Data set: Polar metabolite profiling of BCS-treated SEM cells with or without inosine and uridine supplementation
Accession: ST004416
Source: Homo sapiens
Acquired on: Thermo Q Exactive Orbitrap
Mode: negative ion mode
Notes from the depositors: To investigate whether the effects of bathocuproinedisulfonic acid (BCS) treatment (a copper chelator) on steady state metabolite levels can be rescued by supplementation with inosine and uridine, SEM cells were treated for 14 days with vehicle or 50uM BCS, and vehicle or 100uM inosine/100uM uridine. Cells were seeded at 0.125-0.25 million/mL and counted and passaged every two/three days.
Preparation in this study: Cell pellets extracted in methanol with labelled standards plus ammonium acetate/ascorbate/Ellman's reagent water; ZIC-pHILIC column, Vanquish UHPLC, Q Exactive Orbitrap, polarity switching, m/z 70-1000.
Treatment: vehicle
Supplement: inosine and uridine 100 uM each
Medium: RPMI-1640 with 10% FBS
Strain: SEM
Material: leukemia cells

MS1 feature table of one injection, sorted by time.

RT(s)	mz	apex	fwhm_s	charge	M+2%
737	218.945	3.5e4	20	-	-
738	207.015	7.1e5	5	-	-
738	379.032	3.1e5	5	-	-
738	293.015	2.0e5	24	-	-
738	297.883	1.9e5	34	-	-
738	265.020	1.9e5	6	-	-
738	335.043	1.2e5	4	-	-
738	323.062	1.2e5	19	-	-
738	134.995	1.2e5	18	-	-
738	378.036	1.2e5	8	-	-
738	565.100	7.0e4	13	-	-
738	116.009	5.7e4	12	-	-
738	113.037	5.1e4	32	-	-
738	265.056	4.9e4	18	-	-
738	392.047	4.7e4	17	-	-
738	182.059	4.5e4	27	-	-
738	221.031	3.9e4	10	-	-
738	505.931	3.7e4	14	-	-
739	121.042	4.7e4	19	-	-
739	495.080	4.4e4	31	-	-
741	80.965	9.6e5	29	-	-
741	426.937	4.5e5	59	-	-
741	353.036	8.6e4	20	-	-
741	381.031	7.1e4	17	-	-
741	235.046	5.8e4	29	-	-
741	371.025	4.4e4	15	-	-
741	211.019	3.3e4	12	-	-
742	579.027	2.8e5	12	1	-
742	155.019	8.8e4	105	-	-
742	315.995	6.8e4	25	-	-
742	116.989	5.0e4	8	-	-
743	387.057	7.5e4	25	-	-
743	99.020	4.6e4	22	-	-
743	277.020	3.3e4	16	-	-
743	584.093	3.2e4	8	-	-
743	194.047	3.1e4	18	-	-
744	452.076	5.2e4	19	-	-
744	261.061	4.3e4	76	-	-
744	284.041	4.1e4	14	-	-
745	361.041	6.7e5	18	-	-
745	112.990	3.3e5	92	-	-
745	157.015	9.6e4	10	-	-
745	407.083	3.7e4	12	-	-
747	321.046	2.6e5	19	1	-
747	116.000	4.8e4	24	-	-
748	207.016	3.3e5	5	-	-
748	425.038	1.2e5	6	-	-
748	137.037	1.0e5	19	-	-
748	180.031	3.1e4	11	-	-
748	317.051	3.0e4	7	-	-
749	118.006	5.1e4	111	-	-
749	213.079	5.0e4	11	-	-
749	100.012	4.3e4	11	-	-
749	125.037	4.0e4	12	-	-
749	413.015	3.0e4	7	-	-
749	238.892	3.0e4	8	-	-
750	349.041	1.1e6	20	-	-
750	515.088	1.6e5	26	-	-
750	356.026	1.1e5	19	-	-
751	78.959	5.6e4	49	-	-
751	351.046	4.5e4	10	-	-
753	543.951	4.1e5	29	1	15
753	503.981	3.5e5	34	-	-
753	345.058	2.4e5	14	-	-
753	271.473	1.9e5	25	2	-
753	427.940	8.2e4	44	-	-
753	309.046	7.5e4	43	-	-
753	442.017	5.9e4	37	-	-
753	493.064	5.4e4	52	-	-
753	341.015	5.0e4	13	-	-
753	449.038	4.4e4	28	-	-
753	224.907	3.2e4	7	-	-
754	521.983	5.1e5	34	1	-
754	159.031	2.3e5	20	-	-
755	289.020	3.4e5	23	1	-
755	231.015	2.5e5	20	-	-
755	217.036	9.0e4	64	-	-
755	428.933	7.4e4	48	-	-
755	258.025	5.8e4	31	-	-
755	405.067	5.4e4	55	-	-
755	187.997	5.1e4	13	-	-
755	397.043	4.8e4	28	-	-
755	201.005	4.5e4	11	-	-
755	411.048	4.1e4	23	-	-
755	173.083	3.1e4	14	-	-
756	396.970	1.7e5	35	-	-
756	187.026	1.5e5	20	-	-
756	263.475	1.0e5	6	-	-
756	424.054	7.8e4	12	-	-
756	240.052	4.6e4	22	-	-
757	207.015	1.4e6	5	-	-
757	379.032	9.1e5	5	1	-
757	367.052	6.2e5	64	-	-
757	407.027	5.1e5	5	-	-
757	332.062	4.7e5	4	-	-
757	390.036	4.6e5	5	-	-
757	375.038	3.4e5	5	-	-
757	265.020	3.3e5	5	-	-
757	350.044	2.9e5	16	-	-
757	302.052	2.6e5	4	-	-
757	378.037	2.2e5	5	-	-
757	71.014	2.1e5	57	-	-
757	351.056	2.1e5	5	-	-
757	359.042	1.9e5	5	-	-
757	278.998	1.7e5	5	-	-
757	570.998	1.4e5	5	-	-
757	174.042	1.3e5	14	-	-
757	426.022	1.2e5	7	-	-
757	347.043	1.2e5	16	-	-
757	393.048	1.2e5	7	-	-
757	203.021	1.1e5	6	-	-
757	197.008	1.0e5	7	-	-
757	268.046	9.7e4	6	-	-
757	276.987	8.6e4	119	-	-
757	294.974	7.1e4	5	-	-
757	365.994	6.4e4	8	-	-
757	229.036	5.7e4	49	-	-
757	408.059	5.5e4	13	-	-
757	171.067	5.3e4	55	-	-
757	210.034	4.9e4	37	-	-
757	186.042	3.9e4	19	-	-
759	416.947	3.8e4	16	-	-
759	512.955	3.7e4	7	-	-
759	90.971	3.7e4	26	-	-
759	356.976	3.4e4	20	-	-
759	226.182	3.0e4	22	-	-
760	245.030	3.2e5	19	1	-
760	169.015	2.6e5	24	-	-
760	208.977	7.2e4	20	-	-
760	341.073	5.5e4	6	-	-
760	197.914	3.1e4	10	-	-
761	335.026	7.1e4	42	-	-
761	143.036	3.8e4	28	-	-
761	125.037	3.4e4	12	-	-
761	295.067	2.8e4	6	-	-
762	219.015	1.9e5	19	-	-
762	210.987	8.8e4	13	-	-
762	197.997	6.0e4	13	-	-
762	255.015	5.4e4	24	-	-
762	244.994	4.1e4	10	-	-
763	167.000	1.1e5	18	-	-
763	504.984	8.5e4	37	-	-
763	199.026	4.9e4	74	-	-
763	557.081	3.8e4	14	-	-
763	169.989	3.8e4	14	-	-
763	509.059	3.5e4	20	-	-
763	153.993	3.4e4	18	-	-
763	138.972	3.0e4	23	-	-
763	316.031	2.5e4	7	-	-
765	87.009	4.6e5	7	-	-
765	303.036	3.2e5	22	1	-
765	157.015	2.5e5	28	-	-
765	205.000	9.2e4	30	-	-
765	466.974	7.1e4	19	-	-
765	135.021	3.4e4	110	-	-
766	143.000	8.2e5	23	-	-
766	143.977	3.8e5	7	-	-
766	185.010	1.4e5	17	-	-
766	185.970	1.3e5	37	-	-
766	231.051	1.1e5	22	-	-
766	369.008	1.0e5	18	-	-
766	235.010	5.7e4	19	-	-
766	246.953	5.6e4	25	-	-
766	202.984	4.0e4	16	-	-
766	450.999	3.9e4	12	-	-
766	221.155	3.8e4	26	-	-
766	353.036	3.7e4	14	-	-
766	215.020	3.5e4	7	-	-
766	183.000	3.4e4	19	-	-
766	549.109	3.4e4	8	-	-
766	175.087	3.2e4	7	-	-
766	159.067	3.1e4	19	-	-
766	86.758	2.9e4	11	-	-
766	205.036	2.8e4	5	-	-
767	229.959	9.5e5	35	1	13
767	80.965	8.7e5	5	-	-
767	139.005	1.2e5	35	-	-
767	265.056	4.4e4	16	-	-
767	184.962	3.7e4	12	-	-
767	132.032	3.7e4	19	-	-
767	208.987	3.6e4	38	-	-
767	215.998	3.4e4	17	-	-
768	187.967	9.9e5	17	-	-
768	124.989	3.1e5	17	-	-
768	138.969	8.5e4	18	-	-
768	301.020	8.2e4	31	-	-
768	189.963	6.0e4	20	-	-
768	346.042	5.6e4	17	-	-
768	263.041	4.9e4	25	-	-
768	403.052	4.5e4	61	-	-
768	243.015	4.2e4	37	-	-
768	100.004	3.9e4	11	-	-
768	583.109	3.7e4	10	-	-
768	375.057	3.4e4	16	-	-
768	213.005	3.3e4	6	-	-
768	194.928	2.8e4	8	-	-
769	285.025	1.5e5	19	-	-
769	144.003	5.5e4	23	-	-
769	327.857	5.2e4	23	-	-
769	241.036	5.0e4	32	-	-
